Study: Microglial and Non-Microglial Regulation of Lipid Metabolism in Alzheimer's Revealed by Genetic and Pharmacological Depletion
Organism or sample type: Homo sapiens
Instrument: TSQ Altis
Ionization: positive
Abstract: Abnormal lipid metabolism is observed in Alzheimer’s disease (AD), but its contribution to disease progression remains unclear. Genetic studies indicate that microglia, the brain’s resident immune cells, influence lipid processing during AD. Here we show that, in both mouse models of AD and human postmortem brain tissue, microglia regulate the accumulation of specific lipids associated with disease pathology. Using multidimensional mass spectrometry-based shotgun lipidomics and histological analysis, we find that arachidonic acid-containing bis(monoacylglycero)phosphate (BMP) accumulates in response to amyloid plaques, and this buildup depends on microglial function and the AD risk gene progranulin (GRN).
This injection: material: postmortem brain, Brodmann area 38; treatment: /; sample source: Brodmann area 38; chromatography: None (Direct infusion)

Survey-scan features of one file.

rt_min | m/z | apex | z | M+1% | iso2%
0.87 | 636.4 | 4.9e5 | - | - | -
0.87 | 635.6 | 4.8e5 | - | - | -
0.87 | 577.0 | 3.8e5 | - | - | -
0.87 | 828.3 | 3.5e5 | - | - | -
0.87 | 532.3 | 3.4e5 | - | - | -
0.87 | 633.0 | 3.0e5 | - | - | -
0.87 | 962.8 | 2.9e5 | - | - | -
0.87 | 916.4 | 2.9e5 | - | - | -
0.89 | 943.9 | 6.3e5 | - | - | -
0.89 | 603.8 | 4.8e5 | - | - | -
0.89 | 513.3 | 4.3e5 | 1 | 38 | -
0.89 | 603.1 | 4.3e5 | - | - | -
0.89 | 614.8 | 3.3e5 | - | - | -
0.89 | 928.5 | 3.3e5 | - | - | -
0.89 | 629.7 | 3.1e5 | - | - | -
0.89 | 684.8 | 2.7e5 | - | - | -
0.90 | 744.7 | 3.5e5 | - | - | -
0.90 | 986.6 | 3.5e5 | - | - | -
0.90 | 545.4 | 3.2e5 | - | - | -
0.90 | 662.0 | 2.8e5 | - | - | -
0.90 | 744.2 | 2.7e5 | - | - | -
0.92 | 689.1 | 3.9e5 | - | - | -
0.92 | 860.5 | 3.8e5 | - | - | -
0.92 | 593.1 | 3.3e5 | - | - | -
0.92 | 896.4 | 3.1e5 | - | - | -
0.92 | 871.8 | 2.9e5 | - | - | -
0.92 | 587.3 | 2.8e5 | - | - | -
0.94 | 623.2 | 8.7e5 | - | - | -
0.94 | 751.9 | 4.1e5 | - | - | -
0.94 | 661.5 | 3.5e5 | - | - | -
0.94 | 676.9 | 3.2e5 | - | - | -
0.94 | 622.3 | 3.1e5 | - | - | -
0.94 | 597.9 | 2.9e5 | - | - | -
0.94 | 895.3 | 2.8e5 | - | - | -
0.94 | 936.1 | 2.8e5 | 1 | 87 | -
0.94 | 941.6 | 2.7e5 | - | - | -
0.95 | 714.4 | 3.0e5 | - | - | -
0.95 | 876.6 | 3.0e5 | - | - | -
0.95 | 657.3 | 2.9e5 | - | - | -
0.95 | 835.9 | 2.9e5 | - | - | -
0.97 | 854.6 | 9.3e5 | - | - | -
0.97 | 716.6 | 3.0e5 | - | - | -
0.97 | 534.8 | 2.8e5 | - | - | -
0.99 | 667.5 | 6.8e5 | - | - | -
0.99 | 711.2 | 6.8e5 | - | - | -
0.99 | 666.4 | 6.2e5 | - | - | -
0.99 | 724.9 | 4.2e5 | - | - | -
0.99 | 921.7 | 3.8e5 | - | - | -
0.99 | 901.7 | 3.4e5 | - | - | -
0.99 | 967.6 | 3.0e5 | - | - | -
0.99 | 658.9 | 2.9e5 | - | - | -
1.00 | 631.7 | 3.7e5 | - | - | -
1.00 | 685.3 | 2.7e5 | - | - | -
5.02 | 649.0 | 3.3e5 | - | - | -
5.02 | 629.5 | 3.2e5 | - | - | -
5.02 | 624.7 | 3.1e5 | - | - | -
5.02 | 616.6 | 2.9e5 | - | - | -
5.02 | 660.7 | 2.8e5 | - | - | -
5.04 | 723.5 | 1.5e6 | - | - | -
5.04 | 609.1 | 8.3e5 | - | - | -
5.04 | 610.6 | 4.9e5 | - | - | -
5.04 | 703.9 | 4.2e5 | - | - | -
5.04 | 956.5 | 3.6e5 | - | - | -
5.04 | 958.1 | 3.3e5 | - | - | -
5.04 | 687.8 | 3.0e5 | - | - | -
5.05 | 673.2 | 8.7e5 | - | - | -
5.05 | 674.6 | 7.1e5 | - | - | -
5.05 | 671.6 | 6.2e5 | - | - | -
5.05 | 911.6 | 4.9e5 | - | - | -
5.05 | 660.1 | 3.8e5 | - | - | -
5.05 | 638.2 | 3.2e5 | - | - | -
5.05 | 899.3 | 3.1e5 | - | - | -
5.05 | 663.0 | 3.0e5 | - | - | -
5.05 | 736.0 | 3.0e5 | - | - | -
5.05 | 973.7 | 2.9e5 | - | - | -
5.05 | 823.2 | 2.7e5 | - | - | -
5.06 | 689.4 | 5.8e5 | - | - | -
5.06 | 852.5 | 3.8e5 | - | - | -
5.06 | 653.8 | 3.5e5 | - | - | -
5.06 | 678.6 | 3.4e5 | - | - | -
5.08 | 718.8 | 5.7e5 | 1 | 59 | -
5.08 | 883.6 | 5.4e5 | - | - | -
5.08 | 720.7 | 5.2e5 | - | - | -
5.08 | 625.6 | 3.9e5 | - | - | -
5.08 | 627.6 | 3.0e5 | - | - | -
5.09 | 647.5 | 8.6e5 | - | - | -
5.09 | 639.4 | 4.0e5 | - | - | -
5.09 | 806.9 | 2.9e5 | - | - | -
5.10 | 609.4 | 4.8e5 | 1 | 52 | -
5.10 | 640.1 | 3.7e5 | - | - | -
5.10 | 647.2 | 3.6e5 | - | - | -
5.10 | 854.8 | 3.5e5 | - | - | -
5.10 | 612.6 | 3.3e5 | - | - | -
5.10 | 987.3 | 3.3e5 | - | - | -
5.10 | 821.1 | 3.2e5 | - | - | -
5.10 | 859.0 | 3.1e5 | - | - | -
5.12 | 731.7 | 3.7e5 | - | - | -
5.12 | 746.1 | 3.0e5 | - | - | -
5.12 | 702.1 | 2.9e5 | - | - | -
5.12 | 683.9 | 2.7e5 | - | - | -
5.13 | 661.1 | 3.3e5 | - | - | -
5.13 | 663.9 | 3.0e5 | - | - | -
5.13 | 620.1 | 3.0e5 | - | - | -
5.13 | 603.1 | 2.9e5 | - | - | -
5.13 | 715.1 | 2.8e5 | - | - | -
5.14 | 606.0 | 1.1e6 | - | - | -
5.14 | 607.3 | 8.0e5 | - | - | -
5.14 | 700.1 | 3.6e5 | - | - | -
5.14 | 691.2 | 3.4e5 | - | - | -
5.14 | 643.2 | 3.0e5 | - | - | -
5.14 | 964.3 | 2.8e5 | - | - | -
5.14 | 913.4 | 2.7e5 | - | - | -
5.16 | 709.1 | 3.7e5 | - | - | -
5.16 | 715.6 | 3.1e5 | - | - | -
5.17 | 846.3 | 3.7e5 | - | - | -
5.17 | 616.0 | 2.9e5 | - | - | -
5.17 | 619.4 | 2.9e5 | - | - | -
5.17 | 705.1 | 2.9e5 | - | - | -
5.18 | 752.0 | 8.4e5 | - | - | -
5.18 | 780.2 | 7.1e5 | - | - | -
5.18 | 910.6 | 3.4e5 | - | - | -
5.18 | 640.6 | 3.1e5 | - | - | -
5.18 | 638.6 | 3.0e5 | - | - | -
5.18 | 688.3 | 3.0e5 | - | - | -
5.18 | 916.8 | 2.9e5 | - | - | -
5.20 | 675.2 | 9.0e5 | - | - | -
5.20 | 676.1 | 6.7e5 | - | - | -
5.20 | 620.9 | 3.7e5 | - | - | -
5.20 | 656.5 | 3.1e5 | - | - | -
5.20 | 725.9 | 2.9e5 | - | - | -
5.20 | 719.5 | 2.7e5 | - | - | -
5.21 | 675.6 | 6.0e5 | - | - | -
5.21 | 645.1 | 3.8e5 | - | - | -
5.21 | 729.9 | 3.3e5 | - | - | -
5.21 | 707.8 | 2.7e5 | - | - | -
5.22 | 636.4 | 8.1e5 | - | - | -
5.22 | 913.8 | 7.8e5 | - | - | -
5.22 | 635.8 | 5.3e5 | - | - | -
5.22 | 773.4 | 4.8e5 | - | - | -
5.22 | 648.5 | 3.4e5 | - | - | -
5.22 | 854.1 | 3.3e5 | - | - | -
5.22 | 909.4 | 2.9e5 | - | - | -
5.22 | 601.6 | 2.8e5 | - | - | -
5.24 | 686.7 | 5.5e5 | - | - | -
5.24 | 685.8 | 3.9e5 | - | - | -
5.25 | 699.3 | 6.9e5 | - | - | -
5.25 | 714.1 | 4.6e5 | - | - | -
5.25 | 621.4 | 3.4e5 | - | - | -
5.26 | 735.5 | 8.7e5 | - | - | -
5.26 | 670.4 | 3.4e5 | - | - | -
5.28 | 916.5 | 4.3e5 | - | - | -
5.28 | 705.6 | 3.1e5 | - | - | -
5.28 | 718.3 | 3.0e5 | - | - | -
5.29 | 927.8 | 3.1e5 | - | - | -
5.30 | 828.6 | 5.3e5 | - | - | -
5.30 | 605.3 | 3.9e5 | - | - | -
5.30 | 704.0 | 3.4e5 | - | - | -
5.30 | 652.6 | 3.3e5 | - | - | -
5.30 | 719.1 | 3.2e5 | - | - | -
5.30 | 832.2 | 3.0e5 | - | - | -
5.30 | 721.3 | 2.9e5 | - | - | -
5.32 | 613.9 | 4.2e5 | - | - | -
5.32 | 613.1 | 4.2e5 | - | - | -
5.32 | 721.7 | 3.7e5 | - | - | -
5.32 | 688.8 | 3.6e5 | - | - | -
5.32 | 888.2 | 2.9e5 | - | - | -
5.32 | 658.7 | 2.8e5 | - | - | -
5.32 | 657.0 | 2.8e5 | - | - | -
5.32 | 860.2 | 2.8e5 | - | - | -
5.33 | 811.3 | 7.8e5 | - | - | -
5.33 | 697.4 | 6.3e5 | - | - | -
5.33 | 778.9 | 4.7e5 | - | - | -
5.33 | 698.9 | 3.2e5 | - | - | -
5.33 | 619.0 | 2.7e5 | - | - | -
5.34 | 631.1 | 6.0e5 | - | - | -
5.34 | 709.5 | 4.0e5 | - | - | -
5.34 | 928.1 | 3.7e5 | - | - | -
5.34 | 727.2 | 3.6e5 | - | - | -
5.34 | 622.5 | 3.2e5 | - | - | -
5.34 | 846.2 | 3.1e5 | - | - | -
5.34 | 926.8 | 2.8e5 | - | - | -
5.36 | 749.3 | 3.6e5 | - | - | -
5.36 | 838.2 | 3.0e5 | - | - | -
5.36 | 620.6 | 2.8e5 | - | - | -
5.36 | 890.1 | 2.8e5 | - | - | -
5.36 | 667.4 | 2.7e5 | - | - | -
5.37 | 915.5 | 7.1e5 | 1 | 77 | -
5.37 | 730.3 | 5.8e5 | - | - | -
5.37 | 732.0 | 4.7e5 | - | - | -
5.37 | 669.2 | 3.8e5 | - | - | -
5.37 | 670.7 | 3.4e5 | - | - | -
5.37 | 840.1 | 3.2e5 | - | - | -
5.38 | 753.6 | 1.1e6 | - | - | -
5.38 | 750.2 | 3.6e5 | 1 | 59 | -
5.38 | 915.9 | 3.0e5 | - | - | -
5.38 | 663.0 | 2.8e5 | - | - | -
5.40 | 661.7 | 5.1e5 | - | - | -
5.40 | 726.9 | 3.4e5 | - | - | -
5.40 | 705.5 | 3.4e5 | - | - | -
5.40 | 743.9 | 3.2e5 | - | - | -
